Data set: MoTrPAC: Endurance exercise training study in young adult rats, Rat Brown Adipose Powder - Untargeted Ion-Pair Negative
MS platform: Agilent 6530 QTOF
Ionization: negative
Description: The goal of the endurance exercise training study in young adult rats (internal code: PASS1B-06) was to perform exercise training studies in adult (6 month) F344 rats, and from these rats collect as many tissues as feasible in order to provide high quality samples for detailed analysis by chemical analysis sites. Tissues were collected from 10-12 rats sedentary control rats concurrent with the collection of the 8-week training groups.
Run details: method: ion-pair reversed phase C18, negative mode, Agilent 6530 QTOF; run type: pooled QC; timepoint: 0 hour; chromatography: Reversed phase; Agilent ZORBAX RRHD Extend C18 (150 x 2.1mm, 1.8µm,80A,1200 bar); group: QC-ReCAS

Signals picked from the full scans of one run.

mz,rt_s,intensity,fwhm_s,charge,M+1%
92.928,397,8.1e3,9,-,-
525.079,397,6.3e3,8,-,-
491.113,397,5.9e3,6,-,-
505.140,397,5.7e3,6,-,-
94.925,397,5.6e3,8,-,-
323.041,397,4.9e3,7,-,-
283.068,397,4.1e3,6,-,-
399.025,397,4.0e3,5,-,-
369.083,397,3.3e3,7,-,-
391.080,397,3.0e3,7,-,-
419.029,397,2.9e3,8,-,-
473.085,397,2.7e3,6,-,-
116.051,397,2.6e3,5,-,-
519.059,397,2.5e3,7,-,-
493.111,397,2.4e3,6,-,-
513.151,397,2.3e3,4,-,-
397.097,397,2.1e3,5,-,-
621.026,397,2.1e3,8,-,-
523.112,397,2.1e3,6,-,-
325.031,397,2.1e3,7,-,-
569.060,397,2.0e3,6,-,-
425.000,397,1.9e3,7,-,-
261.041,398,8.5e3,5,-,-
429.154,398,8.4e3,6,1,39
367.088,398,6.9e3,6,-,-
307.067,398,6.8e3,6,-,-
315.096,398,6.0e3,6,-,-
146.983,398,5.9e3,14,-,-
407.172,398,5.2e3,5,-,-
263.037,398,5.0e3,6,-,-
449.092,398,4.7e3,7,-,-
117.929,398,4.5e3,22,-,-
507.135,398,3.8e3,5,-,-
587.143,398,3.8e3,6,-,-
567.068,398,3.5e3,8,-,-
319.025,398,3.3e3,5,-,-
522.967,398,3.2e3,15,-,-
481.028,398,3.1e3,5,-,-
589.137,398,3.0e3,4,-,-
409.166,398,3.0e3,4,-,-
421.016,398,2.9e3,6,-,-
511.157,398,2.7e3,4,-,-
438.985,398,2.3e3,5,-,-
403.021,398,2.3e3,7,-,-
649.070,398,2.2e3,7,-,-
264.040,398,2.2e3,4,-,-
293.177,398,2.1e3,5,-,-
451.029,398,2.0e3,8,-,-
499.062,398,1.9e3,6,-,-
461.047,399,4.9e3,8,1,34
416.981,399,4.7e3,14,-,-
346.297,399,4.6e3,53,-,-
116.972,399,4.6e3,9,-,-
225.064,399,4.3e3,7,-,-
543.047,399,2.9e3,9,-,-
114.934,399,2.8e3,10,-,-
383.049,399,2.8e3,8,-,-
643.053,399,2.5e3,7,-,-
321.018,399,2.5e3,7,-,-
487.104,399,2.5e3,6,-,-
625.038,399,2.2e3,6,-,-
119.947,399,2.0e3,9,-,-
164.889,399,2.0e3,14,-,-
339.023,399,2.0e3,5,-,-
389.070,399,1.9e3,7,-,-
465.046,399,1.9e3,9,-,-
347.300,399,1.9e3,16,-,-
437.001,399,1.8e3,8,-,-
387.026,400,6.6e3,13,-,-
580.989,400,4.5e3,15,-,-
358.950,400,4.5e3,9,-,-
587.007,400,4.4e3,14,-,-
282.958,400,3.8e3,16,-,-
347.011,400,3.5e3,8,-,-
604.978,400,2.2e3,11,-,-
427.032,400,1.9e3,8,-,-
158.940,400,1.9e3,24,-,-
355.000,400,1.8e3,11,-,-
99.926,401,4.0e3,29,-,-
329.112,401,2.7e3,4,-,-
518.952,401,2.2e3,16,-,-
602.988,401,2.0e3,12,-,-
368.154,402,2.9e3,26,-,-
476.141,402,2.5e3,20,-,-
500.964,402,2.5e3,6,-,-
458.968,402,2.4e3,13,-,-
118.928,402,1.9e3,22,-,-
453.014,403,3.4e3,15,-,-
534.918,403,2.0e3,15,-,-
359.010,403,2.0e3,12,-,-
332.957,403,2.0e3,5,-,-
228.966,404,3.6e3,7,-,-
431.038,404,3.2e3,6,-,-
326.934,404,2.7e3,5,-,-
194.937,404,2.3e3,20,-,-
383.054,404,2.1e3,18,-,-
411.000,404,2.0e3,5,-,-
614.921,404,2.0e3,12,-,-
178.884,404,1.8e3,6,-,-
335.013,405,8.7e3,7,-,-
